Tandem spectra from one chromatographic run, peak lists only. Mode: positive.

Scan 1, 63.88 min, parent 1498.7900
mass/charge	int
1067.4852	156
1120.4589	119
1180.5979	135
1212.1541	136
1264.9722	120
1340.3134	138
1377.7502	125
1399.9017	158
1421.7235	132
1440.7633	130
1442.1812	136
1457.6371	741
1459.6893	999
1461.1930	185
1468.0094	367
1472.1792	137
1477.0300	325
1484.4813	191

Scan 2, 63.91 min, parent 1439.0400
mass/charge	int
657.4932	520
1111.7256	382
1183.2311	492
1195.8707	597
1270.7916	387
1278.8619	400
1320.3881	373
1334.8682	381
1339.5282	999
1341.9324	391
1384.5302	543
1389.2520	397
1390.9542	680
1391.7908	495
1398.7108	816
1401.1179	971
1403.3483	494
1421.2401	461

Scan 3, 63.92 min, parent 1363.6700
mass/charge	int
905.0658	247
1103.3804	229
1147.7083	214
1167.9252	235
1235.4731	195
1296.0564	194
1300.1941	605
1305.6140	999
1306.3210	198
1314.6387	205
1317.4679	260
1322.8440	418
1340.0222	239
1342.1886	431
1343.7197	348
1344.5658	348
1346.6450	352
1361.6946	198

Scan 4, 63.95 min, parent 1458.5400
mass/charge	int
1102.9900	554
1156.6287	147
1160.4092	221
1297.6379	439
1316.0070	214
1367.3621	145
1375.8289	561
1377.1614	244
1386.5732	148
1393.1479	280
1412.4088	353
1413.6155	999
1416.0682	159
1418.8700	226
1422.2416	203
1431.0669	682
1437.0691	294
1444.3248	207

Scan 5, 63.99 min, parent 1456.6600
mass/charge	int
1008.4067	137
1110.2941	133
1264.4148	123
1283.0540	302
1307.4620	116
1317.7520	126
1321.0688	116
1392.7672	202
1401.9346	140
1407.1351	199
1411.6857	249
1422.0222	693
1429.0740	226
1430.5708	999
1432.5403	289
1436.6083	120
1438.5941	180
1442.5057	180

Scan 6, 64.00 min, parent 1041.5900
mass/charge	int
722.8156	294
876.9877	353
904.0699	520
905.0940	735
906.2238	342
921.9365	233
938.5521	248
971.8597	297
972.6432	345
974.5671	287
983.1627	230
984.7098	225
994.1638	533
995.3093	337
1017.2837	999
1018.2822	502
1022.6003	558
1023.4515	629

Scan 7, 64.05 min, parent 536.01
mass/charge	int
281.0505	734
298.8528	91
398.8605	74
466.8816	83
468.9134	76
476.7900	48
503.0244	486
504.0886	47
518.9238	999
519.9122	58

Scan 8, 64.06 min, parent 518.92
mass/charge	int
281.0704	999
298.8600	117
503.0347	567

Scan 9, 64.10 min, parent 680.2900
mass/charge	int
542.7756	151
543.9167	45
544.8287	87
562.6548	80
564.7725	60
610.6384	101
612.7396	112
620.2336	49
620.9044	71
622.6987	63
632.7782	53
633.7758	60
661.1687	47
662.0467	47
663.3839	999

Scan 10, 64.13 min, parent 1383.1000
mass/charge	int
817.1881	292
1170.9564	294
1245.2935	544
1247.4465	323
1272.1277	383
1296.8199	280
1297.5947	364
1311.0901	699
1323.8948	586
1333.7103	308
1336.0140	717
1337.6165	511
1343.1097	291
1346.0513	284
1352.9370	999
1358.3727	393
1360.0315	521
1364.3955	360

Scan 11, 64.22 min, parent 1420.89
mass/charge	int
866.1434	151
946.2544	158
966.3066	149
977.9910	417
979.0886	198
1077.9597	301
1089.9713	680
1097.3560	126
1178.0867	225
1189.9290	965
1190.8678	140
1290.0007	999
1291.0393	138
1390.0287	162
1391.0354	169
1397.8302	227
1399.1189	446
1400.5511	288

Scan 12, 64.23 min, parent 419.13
mass/charge	int
126.9306	419
149.0084	926
166.9243	72
274.1907	133
274.8835	999
282.0156	48
282.8936	159
293.1111	482
332.7493	40
350.9039	266
351.8908	57
357.6998	86
358.8464	97
360.8460	82
400.3106	58
401.3198	60

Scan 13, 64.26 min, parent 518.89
mass/charge	int
281.0165	999
298.8410	117
503.0089	541

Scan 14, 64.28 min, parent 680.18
mass/charge	int
542.8510	112
544.0995	44
544.8205	86
560.8206	45
562.8441	80
564.8389	62
594.8917	45
610.6849	129
611.7057	56
612.7831	161
618.9133	52
620.7219	118
621.7005	58
622.7541	122
632.8157	72
633.7041	85
661.5931	84
663.3033	999

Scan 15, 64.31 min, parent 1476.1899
mass/charge	int
656.0105	449
1164.0143	239
1277.2844	216
1314.4619	306
1316.8040	285
1321.6191	337
1331.5399	328
1345.1127	568
1361.5303	380
1377.9425	275
1402.2413	693
1405.9335	548
1406.6371	420
1427.7124	999
1428.3369	449
1432.7445	208
1449.5560	349
1456.8363	209

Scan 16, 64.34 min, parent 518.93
mass/charge	int
281.0444	999
298.8786	113
502.9985	522

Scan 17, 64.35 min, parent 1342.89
mass/charge	int
663.3933	121
897.4006	150
1006.9269	128
1140.4248	123
1199.7736	169
1204.9937	144
1251.0896	136
1281.8503	153
1291.1121	145
1295.2417	133
1298.1031	388
1299.7747	136
1301.7295	223
1306.5422	145
1307.1592	124
1311.3772	999
1317.6157	406
1329.1384	169

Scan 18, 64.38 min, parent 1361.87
mass/charge	int
695.4838	423
754.2747	379
970.2955	343
1162.2477	449
1200.5282	396
1211.8613	339
1257.1704	371
1292.6848	517
1293.7627	662
1300.2828	321
1303.6124	475
1324.0868	398
1329.3270	392
1335.0475	999
1336.2526	369
1339.5938	425
1342.7205	642
1351.4855	372

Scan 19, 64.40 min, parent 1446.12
mass/charge	int
504.0975	260
1162.9756	380
1204.6410	288
1245.6733	416
1301.8378	287
1308.9003	590
1354.7158	335
1367.1392	251
1375.7678	456
1397.5345	334
1404.7975	655
1406.1696	259
1410.2941	999
1416.4371	328
1421.2637	729
1424.2462	850
1425.8077	402
1431.9574	484

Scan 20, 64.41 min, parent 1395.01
mass/charge	int
493.7667	156
826.3047	212
1035.7764	373
1089.3619	143
1256.4033	160
1264.1399	204
1286.8792	164
1298.5173	133
1307.0503	136
1314.9347	179
1320.7841	159
1340.0806	166
1347.1240	361
1357.1392	142
1359.4775	138
1362.6116	999
1370.8518	649
1377.3124	287

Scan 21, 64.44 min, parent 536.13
mass/charge	int
281.0568	836
282.0590	131
298.8023	79
398.9069	53
400.8568	51
420.8027	45
466.9163	88
468.8106	75
478.7328	41
503.0563	453
504.0032	133
518.8971	999
519.9274	250

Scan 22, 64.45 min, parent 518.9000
mass/charge	int
281.1204	999
298.7943	116
503.0051	609

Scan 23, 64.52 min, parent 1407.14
mass/charge	int
675.1419	135
891.8083	160
901.2305	148
1062.4905	132
1165.2195	251
1212.0498	341
1234.0757	263
1310.2911	156
1351.0958	312
1353.5363	488
1360.6224	138
1364.2815	211
1369.7042	133
1370.4130	176
1371.3458	299
1374.8839	233
1381.8962	327
1383.5247	999

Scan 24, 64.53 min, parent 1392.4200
mass/charge	int
741.0674	129
855.3163	143
1239.3141	224
1240.5344	291
1290.3621	191
1295.8203	122
1299.4126	124
1300.8384	223
1304.3906	136
1317.2615	134
1332.7345	143
1353.7017	214
1357.6674	488
1358.2710	999
1363.6401	213
1368.0410	118
1372.2177	197
1372.8855	117

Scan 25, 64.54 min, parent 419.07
mass/charge	int
126.9071	429
148.9907	951
274.8708	999
282.0835	65
282.9189	326
293.0499	596
300.8989	74
302.8347	65
332.8674	90
334.8690	90
349.8439	96
350.9794	493
351.9236	86
358.1315	109
358.8706	222
359.7057	70
360.8009	211
401.1479	134

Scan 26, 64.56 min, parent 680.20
mass/charge	int
542.7824	170
544.8040	96
552.8847	52
560.8588	59
562.7552	140
564.7831	78
593.9059	51
594.8752	62
610.7050	232
612.7227	115
620.8118	164
622.7158	119
632.7742	59
633.8536	79
635.0386	48
661.1260	196
662.3760	164
663.3566	999

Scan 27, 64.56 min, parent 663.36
mass/charge	int
495.4099	72
550.6619	106
551.4075	347
607.3375	999

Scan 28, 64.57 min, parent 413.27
mass/charge	int
170.9618	87
189.0412	110
294.8188	40
298.8983	41
301.1371	999
302.2002	161
326.8054	50
328.8108	48
344.8552	118
352.7968	221
353.8373	69
354.9269	185
395.2203	62

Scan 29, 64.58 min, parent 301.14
mass/charge	int
170.9671	828
188.9773	999
189.9985	134

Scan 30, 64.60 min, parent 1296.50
mass/charge	int
1066.4723	303
1100.1490	301
1117.0908	283
1175.4189	333
1217.1219	298
1225.7490	433
1238.9133	543
1246.1014	702
1247.5063	294
1250.8652	318
1261.2686	284
1268.6357	575
1269.2805	390
1270.8983	532
1272.4626	915
1275.0764	999
1278.2638	997
1281.5280	373

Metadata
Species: Prochlorococcus marinus
Mass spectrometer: LTQ XL
Preparation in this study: Total lipid extract of culture; LTQ XL mass spectrometry, positive ion mode.
This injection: material: culture cells; extract: total lipid extract; strain: MIT 9215; method: LTQ XL, positive mode
Project: Prochlorococcus marinus str. MIT 9215 TLE positive mode
Accession: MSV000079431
